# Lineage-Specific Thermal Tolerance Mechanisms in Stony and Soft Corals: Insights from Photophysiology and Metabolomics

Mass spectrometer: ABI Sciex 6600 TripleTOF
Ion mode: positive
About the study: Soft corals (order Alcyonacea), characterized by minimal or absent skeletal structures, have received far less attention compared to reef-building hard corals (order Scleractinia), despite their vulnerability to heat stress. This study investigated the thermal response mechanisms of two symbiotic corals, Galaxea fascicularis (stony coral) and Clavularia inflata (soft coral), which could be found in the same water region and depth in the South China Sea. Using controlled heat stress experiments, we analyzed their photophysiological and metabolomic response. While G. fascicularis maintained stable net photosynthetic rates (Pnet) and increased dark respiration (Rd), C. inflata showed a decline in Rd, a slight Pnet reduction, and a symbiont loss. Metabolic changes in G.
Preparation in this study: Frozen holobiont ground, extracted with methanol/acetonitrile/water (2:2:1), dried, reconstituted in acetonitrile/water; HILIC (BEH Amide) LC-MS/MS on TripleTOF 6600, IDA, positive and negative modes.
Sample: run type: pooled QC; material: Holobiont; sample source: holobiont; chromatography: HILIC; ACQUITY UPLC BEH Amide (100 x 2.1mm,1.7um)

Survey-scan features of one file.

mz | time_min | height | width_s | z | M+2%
464.215 | 2.86 | 1.7e6 | 3 | - | -
424.171 | 2.86 | 1.3e6 | 12 | - | -
384.177 | 2.87 | 5.4e6 | 11 | 1 | -
764.603 | 2.87 | 5.0e6 | 5 | 1 | 26
168.066 | 2.87 | 3.2e6 | 6 | - | -
286.092 | 2.87 | 2.8e6 | 4 | - | -
240.087 | 2.87 | 2.7e6 | 4 | - | -
329.291 | 2.87 | 2.3e6 | 3 | - | -
424.342 | 2.87 | 2.2e6 | 3 | - | -
370.161 | 2.87 | 2.1e6 | 11 | - | -
636.460 | 2.87 | 2.0e6 | 5 | 1 | -
140.034 | 2.87 | 1.8e6 | 10 | - | -
321.156 | 2.87 | 1.4e6 | 19 | - | -
268.082 | 2.87 | 1.1e6 | 3 | - | -
548.395 | 2.88 | 1.2e7 | 4 | 1 | -
279.243 | 2.88 | 1.1e7 | 4 | 1 | -
245.113 | 2.88 | 6.1e6 | 5 | - | -
156.150 | 2.88 | 5.1e6 | 5 | - | -
738.588 | 2.88 | 1.9e6 | 8 | 1 | -
116.071 | 2.88 | 1.3e6 | 14 | - | -
71.606 | 2.89 | 1.1e7 | 3 | - | -
138.043 | 2.89 | 9.3e6 | 5 | - | -
335.183 | 2.89 | 9.0e6 | 2 | - | -
656.546 | 2.89 | 5.5e6 | 5 | 1 | -
159.028 | 2.89 | 4.5e6 | 4 | - | -
71.718 | 2.89 | 4.3e6 | 3 | - | -
455.348 | 2.89 | 2.6e6 | 3 | - | -
71.605 | 2.89 | 2.0e6 | 7 | - | -
642.531 | 2.89 | 1.9e6 | 12 | 1 | 87
172.133 | 2.89 | 1.9e6 | 3 | - | -
750.587 | 2.89 | 1.7e6 | 6 | 1 | -
737.575 | 2.89 | 1.4e6 | 7 | - | -
660.447 | 2.89 | 1.4e6 | 3 | - | -
398.326 | 2.89 | 1.4e6 | 5 | - | -
199.098 | 2.89 | 1.4e6 | 22 | - | -
550.409 | 2.89 | 1.1e6 | 9 | - | -
236.018 | 2.89 | 1.0e6 | 3 | - | -
348.287 | 2.90 | 4.5e6 | 3 | - | -
607.183 | 2.90 | 3.9e6 | 6 | 1 | 20
114.066 | 2.90 | 2.3e6 | 7 | - | -
221.096 | 2.91 | 4.7e6 | 5 | - | -
560.359 | 2.91 | 2.3e6 | 5 | - | -
628.515 | 2.91 | 1.6e6 | 4 | - | -
642.436 | 2.91 | 1.3e6 | 3 | - | -
635.256 | 2.91 | 1.2e6 | 16 | - | -
514.410 | 2.91 | 1.0e6 | 6 | - | -
522.379 | 2.92 | 1.5e7 | 5 | 1 | 20
386.327 | 2.92 | 4.2e6 | 3 | - | -
531.375 | 2.92 | 2.5e6 | 11 | 1 | -
543.230 | 2.92 | 1.4e6 | 35 | - | -
122.097 | 2.93 | 2.0e6 | 7 | - | -
430.190 | 2.93 | 1.5e6 | 13 | - | -
502.410 | 2.93 | 1.0e6 | 5 | - | -
520.363 | 2.94 | 1.1e7 | 3 | 1 | -
500.395 | 2.94 | 8.0e6 | 3 | 1 | -
180.102 | 2.94 | 7.8e6 | 3 | - | -
105.070 | 2.94 | 6.1e6 | 5 | 1 | -
86.060 | 2.94 | 5.7e6 | 11 | - | -
382.281 | 2.94 | 2.2e6 | 3 | - | -
231.098 | 2.94 | 1.9e6 | 4 | - | -
232.118 | 2.94 | 1.2e6 | 3 | - | -
712.571 | 2.94 | 1.1e6 | 14 | - | -
174.124 | 2.95 | 7.2e6 | 3 | - | -
158.118 | 2.95 | 4.5e6 | 3 | - | -
372.311 | 2.95 | 4.3e6 | 3 | - | -
356.279 | 2.95 | 2.8e6 | 4 | - | -
141.139 | 2.95 | 1.6e6 | 7 | - | -
482.348 | 2.95 | 1.4e6 | 3 | - | -
498.379 | 2.97 | 7.4e6 | 3 | 1 | -
329.134 | 2.97 | 6.4e6 | 5 | 1 | -
301.216 | 2.97 | 4.0e6 | 4 | 1 | -
321.167 | 2.97 | 3.6e6 | 3 | - | -
319.227 | 2.97 | 2.4e6 | 3 | - | -
297.108 | 2.97 | 1.7e6 | 6 | - | -
358.295 | 2.97 | 1.4e6 | 3 | - | -
574.467 | 2.97 | 1.4e6 | 3 | - | -
517.361 | 2.97 | 1.1e6 | 9 | - | -
474.379 | 2.98 | 1.3e7 | 3 | 1 | -
496.364 | 2.98 | 4.9e6 | 3 | 1 | -
338.098 | 2.98 | 1.7e6 | 3 | - | -
269.108 | 2.98 | 1.3e6 | 8 | - | -
552.061 | 2.98 | 1.2e6 | 19 | - | -
709.073 | 2.98 | 1.2e6 | 15 | - | -
377.156 | 2.99 | 2.0e6 | 6 | - | -
177.044 | 2.99 | 1.6e6 | 23 | - | -
179.041 | 2.99 | 1.4e6 | 21 | - | -
340.047 | 2.99 | 1.3e6 | 21 | - | -
174.995 | 2.99 | 1.1e6 | 25 | - | -
529.215 | 2.99 | 1.1e6 | 5 | - | -
472.364 | 3.00 | 4.3e6 | 3 | - | -
715.064 | 3.00 | 2.6e6 | 19 | - | -
368.280 | 3.00 | 1.8e6 | 4 | - | -
338.050 | 3.00 | 1.6e6 | 23 | - | -
524.408 | 3.01 | 5.5e6 | 3 | 1 | -
115.123 | 3.01 | 3.0e6 | 7 | - | -
711.071 | 3.01 | 2.8e6 | 10 | 1 | -
508.376 | 3.01 | 2.3e6 | 4 | - | -
101.035 | 3.01 | 2.3e6 | 128 | - | -
714.066 | 3.01 | 1.9e6 | 15 | - | -
612.374 | 3.01 | 1.5e6 | 3 | - | -
554.058 | 3.01 | 1.4e6 | 15 | - | -
419.166 | 3.01 | 1.2e6 | 7 | - | -
188.118 | 3.01 | 1.1e6 | 64 | - | -
630.339 | 3.01 | 1.1e6 | 5 | - | -
578.368 | 3.02 | 1.4e7 | 4 | 1 | 11
568.340 | 3.02 | 8.6e6 | 4 | 1 | -
563.423 | 3.02 | 6.9e6 | 3 | - | -
604.372 | 3.02 | 6.1e6 | 3 | 1 | -
503.344 | 3.02 | 5.9e6 | 7 | 1 | -
561.366 | 3.02 | 4.3e6 | 5 | - | -
637.368 | 3.02 | 3.8e6 | 4 | - | -
140.595 | 3.02 | 3.1e6 | 3 | - | -
426.321 | 3.02 | 1.8e6 | 4 | - | -
553.059 | 3.02 | 1.7e6 | 9 | - | -
336.165 | 3.02 | 1.6e6 | 3 | - | -
717.061 | 3.02 | 1.4e6 | 11 | - | -
360.178 | 3.02 | 1.3e6 | 4 | - | -
140.845 | 3.02 | 1.2e6 | 3 | - | -
140.591 | 3.02 | 1.0e6 | 4 | - | -
178.134 | 3.03 | 1.2e7 | 3 | - | -
239.187 | 3.03 | 9.5e6 | 2 | - | -
538.374 | 3.03 | 7.7e6 | 4 | 1 | -
188.128 | 3.03 | 3.1e6 | 3 | - | -
873.074 | 3.03 | 1.7e6 | 7 | 1 | 72
555.056 | 3.03 | 1.1e6 | 7 | - | -
193.061 | 3.03 | 1.1e6 | 4 | - | -
551.063 | 3.03 | 1.0e6 | 11 | - | -
177.077 | 3.03 | 9.9e5 | 20 | - | -
466.352 | 3.04 | 8.9e6 | 3 | 1 | -
446.347 | 3.04 | 4.7e6 | 3 | - | -
713.067 | 3.04 | 3.3e6 | 18 | - | -
544.341 | 3.04 | 2.3e6 | 4 | - | -
550.374 | 3.04 | 2.3e6 | 4 | 1 | -
344.279 | 3.04 | 2.0e6 | 5 | - | -
494.361 | 3.05 | 7.8e6 | 3 | 1 | -
464.337 | 3.05 | 6.8e6 | 4 | 1 | -
516.390 | 3.05 | 4.7e6 | 4 | 1 | -
102.128 | 3.05 | 2.3e6 | 7 | - | -
98.984 | 3.05 | 1.6e6 | 5 | - | -
342.264 | 3.06 | 4.3e6 | 3 | - | -
315.119 | 3.08 | 8.2e6 | 3 | 1 | -
480.345 | 3.08 | 5.8e6 | 4 | 1 | -
335.183 | 3.08 | 3.5e6 | 3 | - | -
504.390 | 3.08 | 2.1e6 | 3 | - | -
283.092 | 3.08 | 2.0e6 | 3 | - | -
317.134 | 3.08 | 1.2e6 | 7 | - | -
514.374 | 3.09 | 6.5e6 | 3 | 1 | -
493.237 | 3.09 | 3.2e6 | 4 | - | -
553.258 | 3.09 | 1.3e6 | 5 | - | -
475.227 | 3.09 | 9.9e5 | 3 | - | -
294.316 | 3.10 | 2.3e6 | 3 | - | -
522.341 | 3.10 | 1.0e6 | 3 | - | -
279.243 | 3.10 | 9.9e5 | 9 | - | -
415.171 | 3.11 | 1.4e7 | 5 | 1 | -
679.282 | 3.11 | 1.4e7 | 11 | 1 | 8
297.185 | 3.11 | 1.0e7 | 5 | 1 | -
397.161 | 3.11 | 9.9e6 | 6 | 1 | -
384.177 | 3.11 | 8.1e6 | 3 | 1 | -
554.235 | 3.11 | 7.0e6 | 5 | 1 | -
429.187 | 3.11 | 6.7e6 | 6 | 1 | -
549.219 | 3.11 | 6.0e6 | 13 | 1 | -
433.182 | 3.11 | 5.9e6 | 3 | 1 | -
512.359 | 3.11 | 5.4e6 | 4 | 1 | -
508.193 | 3.11 | 4.9e6 | 11 | 1 | -
144.982 | 3.11 | 4.6e6 | 32 | - | -
790.314 | 3.11 | 4.5e6 | 11 | 1 | -
400.172 | 3.11 | 4.0e6 | 3 | - | -
315.195 | 3.11 | 4.0e6 | 5 | 1 | -
299.201 | 3.11 | 3.6e6 | 4 | - | -
337.103 | 3.11 | 3.4e6 | 8 | - | -
351.119 | 3.11 | 3.2e6 | 4 | - | -
522.209 | 3.11 | 3.2e6 | 9 | 1 | -
324.083 | 3.11 | 2.8e6 | 3 | - | -
231.098 | 3.11 | 2.7e6 | 5 | - | -
410.233 | 3.11 | 2.7e6 | 3 | - | -
651.251 | 3.11 | 2.7e6 | 13 | 1 | -
804.330 | 3.11 | 2.6e6 | 15 | 1 | -
447.197 | 3.11 | 2.6e6 | 5 | - | -
535.204 | 3.11 | 2.5e6 | 13 | - | -
488.312 | 3.11 | 2.4e6 | 3 | - | -
633.241 | 3.11 | 2.3e6 | 5 | 1 | -
672.261 | 3.11 | 2.1e6 | 10 | - | -
146.980 | 3.11 | 2.0e6 | 20 | - | -
640.236 | 3.11 | 2.0e6 | 11 | 1 | -
811.324 | 3.11 | 2.0e6 | 7 | - | -
660.252 | 3.11 | 2.0e6 | 10 | - | -
654.251 | 3.11 | 1.8e6 | 22 | 1 | -
635.256 | 3.11 | 1.7e6 | 9 | - | -
424.171 | 3.11 | 1.6e6 | 3 | - | -
464.166 | 3.11 | 1.6e6 | 4 | - | -
414.187 | 3.11 | 1.6e6 | 5 | - | -
524.276 | 3.11 | 1.5e6 | 3 | - | -
547.214 | 3.11 | 1.5e6 | 6 | - | -
674.365 | 3.11 | 1.5e6 | 3 | - | -
686.277 | 3.11 | 1.5e6 | 7 | - | -
674.268 | 3.11 | 1.5e6 | 13 | - | -
579.307 | 3.11 | 1.5e6 | 4 | - | -
275.124 | 3.11 | 1.5e6 | 6 | - | -
392.145 | 3.11 | 1.5e6 | 7 | - | -
428.244 | 3.11 | 1.3e6 | 4 | - | -
